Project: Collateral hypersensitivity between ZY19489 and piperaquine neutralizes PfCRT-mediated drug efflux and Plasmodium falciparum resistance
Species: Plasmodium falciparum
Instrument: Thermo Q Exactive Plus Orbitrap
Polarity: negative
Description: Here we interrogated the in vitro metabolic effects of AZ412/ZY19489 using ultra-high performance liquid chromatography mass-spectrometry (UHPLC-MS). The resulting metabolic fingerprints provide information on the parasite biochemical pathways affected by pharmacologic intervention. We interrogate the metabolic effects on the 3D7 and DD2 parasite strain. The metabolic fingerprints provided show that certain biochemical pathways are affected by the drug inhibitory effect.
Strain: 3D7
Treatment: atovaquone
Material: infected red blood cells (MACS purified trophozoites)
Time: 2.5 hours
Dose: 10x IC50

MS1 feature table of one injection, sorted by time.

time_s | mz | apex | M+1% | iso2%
1193 | 553.424 | 8.0e4 | - | -
1193 | 581.420 | 7.9e4 | - | -
1193 | 624.462 | 7.7e4 | - | -
1193 | 554.419 | 7.6e4 | - | -
1193 | 580.435 | 7.5e4 | - | -
1193 | 516.404 | 7.3e4 | - | -
1193 | 376.215 | 7.0e4 | - | -
1193 | 495.382 | 6.9e4 | - | -
1193 | 510.393 | 6.8e4 | - | -
1193 | 457.330 | 6.3e4 | - | -
1193 | 405.209 | 6.2e4 | - | -
1193 | 443.351 | 6.1e4 | - | -
1193 | 316.230 | 5.8e4 | - | -
1193 | 406.206 | 5.7e4 | - | -
1193 | 429.254 | 5.5e4 | - | -
1193 | 279.245 | 5.6e5 | 21 | -
1193 | 291.199 | 4.2e5 | 13 | 54
1193 | 513.393 | 3.8e5 | 33 | -
1193 | 483.344 | 3.5e5 | 24 | -
1193 | 332.188 | 3.4e5 | 20 | -
1193 | 334.210 | 3.3e5 | - | -
1193 | 350.218 | 2.7e5 | - | -
1193 | 471.382 | 2.4e5 | 27 | -
1193 | 365.282 | 2.0e5 | - | -
1193 | 389.304 | 1.8e5 | - | -
1193 | 501.393 | 1.5e5 | - | -
1193 | 471.363 | 1.4e5 | - | -
1193 | 584.467 | 1.4e5 | - | -
1193 | 582.451 | 1.3e5 | - | -
1193 | 510.429 | 1.3e5 | - | -
1193 | 426.324 | 1.3e5 | - | -
1193 | 269.132 | 1.2e5 | - | -
1193 | 598.446 | 1.0e5 | - | -
1193 | 531.403 | 9.9e4 | - | -
1193 | 539.409 | 9.5e4 | - | -
1193 | 568.472 | 8.1e4 | - | -
1193 | 496.414 | 7.7e4 | - | -
1193 | 570.451 | 7.1e4 | - | -
1193 | 400.320 | 6.9e4 | - | -
1194 | 515.408 | 1.9e5 | - | -
1194 | 497.398 | 1.3e5 | - | -
1194 | 568.435 | 1.2e5 | - | -
1194 | 394.309 | 1.1e5 | - | -
1194 | 321.256 | 8.8e4 | - | -
1194 | 390.231 | 7.5e4 | - | -
1194 | 283.112 | 5.8e4 | - | -
1194 | 528.404 | 5.7e4 | - | -
1194 | 487.413 | 3.5e5 | 29 | -
1194 | 483.382 | 2.9e5 | 29 | -
1194 | 586.483 | 1.1e5 | - | -
1194 | 564.440 | 6.3e4 | - | -
1194 | 421.249 | 5.5e4 | - | -
1195 | 263.166 | 1.9e5 | - | -
1195 | 567.440 | 1.8e5 | - | -
1195 | 795.533 | 5.5e4 | - | -
1195 | 663.370 | 2.6e5 | 31 | -
1195 | 324.256 | 1.1e5 | - | -
1195 | 535.375 | 8.0e4 | - | -
1195 | 498.194 | 6.0e4 | - | -
1196 | 256.229 | 4.1e5 | 16 | -
1196 | 612.333 | 2.3e5 | 34 | -
1196 | 292.206 | 1.9e5 | - | -
1196 | 369.314 | 1.7e5 | - | -
1196 | 355.170 | 1.5e5 | - | -
1196 | 473.232 | 1.4e5 | - | -
1196 | 712.495 | 1.3e5 | - | -
1196 | 753.449 | 1.0e5 | - | -
1196 | 455.278 | 8.3e4 | - | -
1196 | 307.043 | 7.8e4 | - | -
1196 | 309.256 | 6.5e4 | - | -
1196 | 457.219 | 6.2e4 | - | -
1196 | 426.252 | 6.1e4 | - | -
1196 | 415.229 | 5.9e4 | - | -
1197 | 561.145 | 1.7e5 | - | -
1197 | 385.180 | 1.5e5 | - | -
1197 | 831.389 | 1.4e5 | - | -
1197 | 569.130 | 1.0e5 | - | -
1197 | 428.267 | 8.9e4 | - | -
1197 | 448.175 | 8.2e4 | - | -
1197 | 320.183 | 8.1e4 | - | -
1197 | 539.445 | 8.0e4 | - | -
1197 | 499.191 | 7.5e4 | - | -
1197 | 707.253 | 7.4e4 | - | -
1197 | 638.514 | 6.9e4 | - | -
1197 | 696.415 | 6.9e4 | - | -
1197 | 563.409 | 5.5e4 | - | -
1197 | 368.246 | 5.7e5 | 21 | -
1197 | 617.456 | 4.9e5 | 35 | -
1197 | 279.209 | 4.7e5 | 17 | -
1197 | 308.224 | 2.6e5 | - | -
1197 | 364.212 | 2.3e5 | - | -
1197 | 527.204 | 1.0e5 | - | -
1197 | 378.197 | 1.0e5 | - | -
1197 | 474.372 | 9.5e4 | - | -
1197 | 634.483 | 8.3e4 | - | -
1197 | 416.226 | 8.1e4 | - | -
1197 | 561.393 | 8.0e4 | - | -
1197 | 283.193 | 7.7e4 | - | -
1197 | 386.241 | 7.6e4 | - | -
1197 | 437.267 | 6.0e4 | - | -
1197 | 459.236 | 6.0e4 | - | -
1197 | 652.494 | 5.5e4 | - | -
1198 | 479.387 | 3.0e5 | 33 | -
1198 | 619.472 | 1.1e5 | - | -
1198 | 555.440 | 9.5e4 | - | -
1198 | 271.193 | 8.6e4 | - | -
1198 | 404.222 | 8.0e4 | - | -
1198 | 339.303 | 6.7e4 | - | -
1198 | 276.162 | 6.4e4 | - | -
1198 | 650.478 | 6.2e4 | - | -
1198 | 346.225 | 5.9e4 | - | -
1198 | 308.201 | 3.0e5 | - | -
1198 | 387.288 | 1.8e5 | - | -
1198 | 336.197 | 9.9e4 | - | -
1198 | 310.198 | 9.6e4 | - | -
1198 | 432.386 | 8.0e4 | - | -
1198 | 433.273 | 7.8e4 | - | -
1198 | 414.230 | 7.6e4 | - | -
1198 | 472.414 | 6.7e4 | - | -
1198 | 413.234 | 5.8e4 | - | -
1198 | 347.257 | 5.7e4 | - | -
1198 | 535.413 | 5.6e4 | - | -
1199 | 372.233 | 2.9e5 | - | -
1199 | 379.262 | 2.1e5 | 24 | -
1199 | 357.197 | 1.4e5 | - | -
1199 | 374.230 | 1.0e5 | - | -
1199 | 452.340 | 7.8e4 | - | -
1199 | 365.319 | 6.0e4 | - | -
1199 | 320.224 | 4.4e5 | - | -
1199 | 321.220 | 4.3e5 | 21 | -
1199 | 330.209 | 1.5e5 | - | -
1199 | 525.429 | 8.7e4 | - | -
1200 | 399.324 | 5.3e5 | - | -
1200 | 437.304 | 3.1e5 | 25 | -
1200 | 647.346 | 2.5e5 | 41 | -
1200 | 383.330 | 2.4e5 | 24 | -
1200 | 392.246 | 2.1e5 | 23 | -
1200 | 334.204 | 7.9e4 | - | -
1200 | 331.217 | 7.0e4 | - | -
1200 | 257.196 | 6.6e4 | - | -
1201 | 306.209 | 2.2e5 | - | -
1201 | 378.230 | 2.0e5 | 20 | -
1201 | 439.283 | 1.6e5 | - | -
1201 | 318.209 | 1.5e5 | - | -
1201 | 307.204 | 1.4e5 | - | -
1201 | 464.323 | 7.4e4 | - | -
1201 | 394.280 | 5.7e4 | - | -
1201 | 403.275 | 3.4e5 | - | -
1201 | 252.198 | 2.7e5 | - | -
1201 | 286.203 | 1.7e5 | - | -
1201 | 375.244 | 1.4e5 | - | -
1201 | 321.227 | 8.8e4 | - | -
1202 | 355.262 | 5.6e5 | 19 | -
1202 | 409.273 | 2.8e5 | 21 | -
1202 | 449.176 | 1.9e5 | 22 | -
1202 | 356.282 | 1.3e5 | - | -
1202 | 405.272 | 1.1e5 | - | -
1202 | 331.241 | 8.9e4 | - | -
1202 | 385.228 | 7.7e4 | - | -
1202 | 393.350 | 7.3e4 | - | -
1202 | 722.208 | 6.5e4 | - | -
1202 | 919.234 | 5.4e5 | 53 | 15
1202 | 370.261 | 2.9e5 | 21 | -
1202 | 359.212 | 2.5e5 | - | -
1202 | 295.240 | 1.6e5 | - | -
1202 | 403.262 | 9.9e4 | - | -
1202 | 398.275 | 9.0e4 | - | -
1202 | 405.291 | 7.0e4 | - | -
1202 | 358.317 | 6.3e4 | - | -
1202 | 350.254 | 5.6e4 | - | -
1202 | 527.445 | 5.5e4 | - | -
1203 | 297.219 | 5.6e5 | 15 | -
1203 | 288.219 | 2.7e5 | - | -
1203 | 291.161 | 1.6e5 | - | -
1203 | 353.319 | 7.5e4 | - | -
1203 | 298.240 | 7.5e4 | - | -
1203 | 459.615 | 6.9e4 | - | -
1203 | 309.256 | 6.7e4 | - | -
1203 | 436.272 | 6.4e4 | - | -
1203 | 460.208 | 6.4e4 | - | -
1203 | 420.297 | 6.2e4 | - | -
1203 | 394.309 | 6.1e4 | - | -
1203 | 419.330 | 6.0e4 | - | -
1203 | 441.408 | 6.0e4 | - | -
1203 | 467.387 | 5.8e4 | - | -
1203 | 440.359 | 5.7e4 | - | -
1203 | 283.240 | 2.9e5 | 19 | -
1203 | 400.291 | 1.5e5 | - | -
1203 | 470.398 | 1.5e5 | - | -
1203 | 391.262 | 1.2e5 | - | -
1203 | 386.293 | 1.0e5 | - | -
1203 | 422.257 | 9.1e4 | - | -
1203 | 290.177 | 8.0e4 | - | -
1203 | 361.209 | 7.3e4 | - | -
1203 | 484.414 | 6.9e4 | - | -
1203 | 440.323 | 5.7e4 | - | -
1203 | 482.362 | 5.5e4 | - | -
1203 | 451.173 | 5.5e4 | - | -
1203 | 403.245 | 5.5e4 | - | -
1204 | 408.277 | 2.8e5 | 25 | -
